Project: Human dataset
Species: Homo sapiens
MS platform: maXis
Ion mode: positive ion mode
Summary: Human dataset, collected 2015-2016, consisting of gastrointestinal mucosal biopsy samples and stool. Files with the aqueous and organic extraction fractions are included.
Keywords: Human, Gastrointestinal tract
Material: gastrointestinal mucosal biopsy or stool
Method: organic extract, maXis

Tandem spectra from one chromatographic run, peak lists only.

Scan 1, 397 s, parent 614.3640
Product m/z:
341.303, 158.080, 342.306, 176.091, 560.333, 140.070, 122.060, 542.322, 294.072, 220.036, 343.310, 561.336, 184.071, 543.316
Rel. Int.:
999, 405, 286, 234, 194, 180, 138, 133, 116, 77, 69, 42, 39, 37

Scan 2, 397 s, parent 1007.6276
Product m/z:
341.303, 342.307, 184.073, 482.320, 524.369, 483.322, 155.007, 480.304, 343.309, 525.372, 339.285, 526.304, 484.337, 508.307
Rel. Int.:
999, 242, 168, 132, 122, 56, 55, 52, 51, 42, 41, 31, 30, 30

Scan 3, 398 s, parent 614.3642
Product m/z:
341.302, 158.080, 140.069, 176.090, 342.307, 220.035, 560.331, 122.060, 542.320, 561.339, 343.308, 294.073, 276.063, 159.083
Rel. Int.:
999, 490, 255, 241, 209, 176, 174, 142, 115, 72, 59, 59, 48, 43

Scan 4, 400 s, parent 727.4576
Product m/z:
727.457, 184.072, 313.204, 540.235, 641.338, 332.163, 341.307, 342.307, 656.248, 455.163, 348.309, 109.107, 571.424, 119.049
Rel. Int.:
999, 59, 21, 21, 20, 19, 19, 19, 19, 18, 16, 14, 14, 14

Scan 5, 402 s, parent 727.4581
Product m/z:
727.457, 184.072, 419.184, 342.307, 337.271, 392.288, 341.304, 463.245, 469.353, 453.264, 455.166, 315.193, 214.119, 490.305
Rel. Int.:
999, 51, 24, 21, 18, 17, 17, 15, 14, 13, 12, 12, 11, 11

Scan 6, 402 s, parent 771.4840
Product m/z:
771.483, 184.072, 341.300, 504.307, 185.076, 342.309, 248.212, 461.254, 767.530, 524.373, 306.922, 629.542, 235.132, 482.318
Rel. Int.:
999, 246, 60, 39, 36, 33, 31, 29, 28, 26, 24, 23, 23, 23

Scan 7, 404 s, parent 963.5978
Product m/z:
341.290, 482.303, 464.291, 483.305, 342.292, 421.251, 310.295, 465.294, 216.052, 484.306, 343.293, 155.002, 198.042, 422.254
Rel. Int.:
999, 866, 418, 402, 304, 119, 89, 84, 69, 44, 31, 28, 25, 25

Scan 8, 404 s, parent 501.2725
Product m/z:
461.241, 341.288, 477.205, 308.928, 194.993, 495.216, 443.231, 462.245, 290.919, 364.952, 478.207, 192.947, 459.196, 381.274
Rel. Int.:
999, 345, 209, 172, 169, 127, 118, 105, 84, 73, 64, 62, 60, 59

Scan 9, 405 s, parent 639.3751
Product m/z:
639.376, 184.064, 185.065, 553.281, 199.082, 171.055, 248.199, 375.182, 328.300, 577.997, 200.093, 272.170, 477.223, 613.194
Rel. Int.:
999, 113, 19, 14, 12, 12, 11, 11, 9, 8, 8, 8, 8, 8

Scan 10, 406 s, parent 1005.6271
Product m/z:
524.340, 525.343, 184.061, 104.101, 526.345, 506.330, 482.296, 341.285, 185.064, 507.332
Rel. Int.:
999, 257, 183, 68, 50, 46, 36, 24, 15, 12

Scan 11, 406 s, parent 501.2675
Product m/z:
461.235, 341.284, 477.199, 308.926, 443.225, 194.990, 290.917, 462.240, 136.921, 495.209, 381.274, 342.286, 459.194, 364.948
Rel. Int.:
999, 372, 207, 134, 120, 105, 98, 80, 76, 64, 63, 62, 58, 53

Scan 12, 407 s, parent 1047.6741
Product m/z:
524.343, 525.345, 184.063, 1047.676, 104.101, 526.346, 506.331, 507.334, 538.357, 627.433, 185.065, 525.091
Rel. Int.:
999, 362, 262, 212, 138, 57, 57, 20, 16, 15, 13, 11

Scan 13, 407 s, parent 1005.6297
Product m/z:
524.343, 525.345, 184.063, 104.101, 526.346, 506.331, 507.334, 185.065
Rel. Int.:
999, 330, 222, 96, 48, 46, 14, 12

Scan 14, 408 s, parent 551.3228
Product m/z:
551.323, 367.298, 184.062, 489.258, 506.331, 104.101, 524.338, 368.301, 490.255, 106.042, 380.291, 465.220, 185.065, 281.995
Rel. Int.:
999, 190, 115, 61, 56, 54, 44, 31, 30, 29, 27, 25, 24, 22

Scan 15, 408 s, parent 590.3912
Product m/z:
291.213, 133.077, 247.190, 121.056, 165.081, 147.071, 177.103, 292.220, 209.103, 573.363, 335.240, 590.389, 210.102, 135.071
Rel. Int.:
999, 908, 802, 345, 334, 312, 293, 269, 261, 202, 192, 167, 163, 158

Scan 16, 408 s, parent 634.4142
Product m/z:
184.060, 247.191, 291.213, 248.192, 121.057, 617.389, 165.080, 177.099, 292.217, 133.076, 273.202, 335.238, 634.409, 574.380
Rel. Int.:
999, 294, 268, 215, 172, 171, 163, 146, 146, 139, 136, 132, 125, 112

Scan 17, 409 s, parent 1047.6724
Product m/z:
524.341, 525.342, 184.062, 1047.669, 104.101, 506.328, 526.343, 507.331, 525.093, 627.429, 538.351, 185.064, 258.093, 105.103
Rel. Int.:
999, 859, 486, 376, 367, 213, 166, 55, 52, 51, 42, 38, 23, 21

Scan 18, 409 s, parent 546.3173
Product m/z:
487.248, 104.100, 488.251, 341.282, 146.972, 546.318, 342.285, 489.254, 443.223, 506.326, 247.189, 184.060, 291.210, 162.935
Rel. Int.:
999, 267, 228, 190, 189, 163, 36, 34, 25, 23, 17, 14, 13, 12

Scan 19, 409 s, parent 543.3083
Product m/z:
487.248, 104.100, 341.282, 146.972, 488.251, 506.327, 184.061, 543.309, 342.287, 162.935, 247.190, 443.225, 507.330, 240.081
Rel. Int.:
999, 371, 236, 158, 98, 68, 44, 31, 30, 27, 22, 20, 17, 17

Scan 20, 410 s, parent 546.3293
Product m/z:
487.258, 104.102, 488.261, 146.975, 341.290, 546.330, 342.292, 489.263, 443.231, 506.339, 291.219, 247.193, 184.065, 165.083
Rel. Int.:
999, 279, 200, 187, 184, 126, 38, 36, 29, 22, 21, 21, 20, 15

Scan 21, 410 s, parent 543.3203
Product m/z:
487.259, 104.102, 341.288, 146.974, 488.260, 506.337, 184.065, 247.193, 543.320, 291.217, 443.235, 133.079, 477.207, 162.939
Rel. Int.:
999, 347, 236, 178, 120, 68, 44, 38, 28, 24, 23, 23, 23, 22

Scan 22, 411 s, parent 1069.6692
Product m/z:
546.329, 104.102, 487.257, 547.332, 1069.670, 488.263, 524.346, 548.332, 184.066, 538.361, 506.335, 622.006, 543.325, 544.318
Rel. Int.:
999, 372, 319, 270, 138, 78, 67, 63, 56, 29, 26, 23, 22, 21

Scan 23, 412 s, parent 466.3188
Product m/z:
294.308, 463.292, 464.295, 295.311, 312.319, 466.317, 313.321, 392.283, 155.007, 296.317, 448.307, 199.087, 337.153, 169.021
Rel. Int.:
999, 435, 396, 232, 218, 77, 61, 57, 43, 35, 35, 31, 28, 28

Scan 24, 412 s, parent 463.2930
Product m/z:
463.293, 294.308, 312.317, 377.183, 156.072, 337.153, 199.089, 392.281, 111.039, 295.311, 448.305, 186.082, 127.034, 215.082
Rel. Int.:
999, 190, 56, 37, 23, 19, 18, 16, 15, 13, 12, 12, 10, 10

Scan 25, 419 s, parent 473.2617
Product m/z:
473.262, 134.985, 184.071, 339.289, 270.291, 209.015, 165.092, 390.351, 379.284, 471.227, 470.776, 121.063, 123.115, 125.092
Rel. Int.:
999, 320, 287, 230, 162, 152, 148, 148, 146, 146, 139, 133, 133, 133

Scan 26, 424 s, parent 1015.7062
Product m/z:
550.385, 551.388, 184.072, 104.105, 532.376, 552.390, 466.324, 258.109, 572.369, 533.375, 532.450, 553.388, 367.322, 312.322
Rel. Int.:
999, 397, 207, 105, 52, 52, 28, 28, 17, 13, 13, 12, 11, 11

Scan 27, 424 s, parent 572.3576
Product m/z:
513.285, 104.105, 146.978, 572.356, 514.292, 367.314, 469.253, 184.068, 515.297, 149.019, 176.988, 367.388, 369.323, 569.312
Rel. Int.:
999, 523, 447, 284, 273, 171, 140, 102, 80, 73, 68, 60, 60, 59

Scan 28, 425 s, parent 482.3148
Product m/z:
341.297, 342.300, 310.303, 343.304, 103.074, 192.953, 308.943, 155.005, 311.305, 479.224, 165.161, 184.067, 216.061, 98.985
Rel. Int.:
999, 265, 172, 61, 52, 46, 42, 41, 41, 39, 38, 38, 36, 36

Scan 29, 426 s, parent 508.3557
Product m/z:
508.357, 184.066, 104.103, 367.306, 240.090, 181.019, 124.995, 341.292, 166.056, 368.307, 336.314, 185.068, 155.003, 98.980
Rel. Int.:
999, 991, 466, 460, 377, 367, 317, 175, 162, 127, 82, 81, 64, 52

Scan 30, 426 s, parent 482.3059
Product m/z:
341.291, 310.299, 342.297, 339.277, 343.295, 98.981, 249.250, 184.067, 311.299, 155.003, 153.119, 285.271, 331.217, 140.062
Rel. Int.:
999, 256, 205, 70, 70, 65, 63, 62, 58, 54, 43, 40, 32, 30
